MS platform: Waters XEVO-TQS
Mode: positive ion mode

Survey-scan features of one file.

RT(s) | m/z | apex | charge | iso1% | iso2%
218 | 183.451 | 5.1e6 | - | - | -
218 | 161.433 | 5.0e6 | - | - | -
219 | 123.926 | 4.8e6 | - | - | -
219 | 161.753 | 4.3e6 | - | - | -
221 | 121.302 | 4.1e6 | - | - | -
222 | 142.295 | 3.9e6 | - | - | -
224 | 128.214 | 4.3e6 | - | - | -
224 | 142.679 | 4.2e6 | - | - | -
224 | 227.166 | 4.1e6 | - | - | -
225 | 118.165 | 4.1e6 | - | - | -
226 | 117.653 | 4.2e6 | - | - | -
227 | 301.220 | 4.5e6 | - | - | -
228 | 176.474 | 4.6e6 | - | - | -
230 | 163.417 | 4.5e6 | - | - | -
231 | 282.915 | 4.6e6 | - | - | -
231 | 61.137 | 4.2e6 | - | - | -
231 | 60.561 | 4.2e6 | - | - | -
231 | 111.317 | 4.1e6 | - | - | -
235 | 123.862 | 4.1e6 | - | - | -
236 | 123.606 | 4.1e6 | - | - | -
237 | 193.179 | 4.3e6 | - | - | -
237 | 177.306 | 4.3e6 | - | - | -
238 | 117.845 | 4.1e6 | - | - | -
239 | 282.659 | 4.1e6 | - | - | -
240 | 121.430 | 4.3e6 | - | - | -
241 | 98.004 | 4.2e6 | - | - | -
243 | 86.483 | 5.1e6 | - | - | -
243 | 149.720 | 4.2e6 | - | - | -
243 | 163.289 | 3.9e6 | - | - | -
243 | 128.150 | 3.9e6 | - | - | -
243 | 116.053 | 3.8e6 | - | - | -
244 | 192.539 | 4.3e6 | - | - | -
246 | 192.603 | 4.1e6 | - | - | -
246 | 145.112 | 3.9e6 | - | - | -
247 | 127.766 | 5.5e6 | - | - | -
247 | 98.132 | 4.5e6 | - | - | -
249 | 144.920 | 4.9e6 | - | - | -
249 | 149.272 | 4.4e6 | - | - | -
250 | 177.882 | 3.8e6 | - | - | -
252 | 117.717 | 5.3e6 | - | - | -
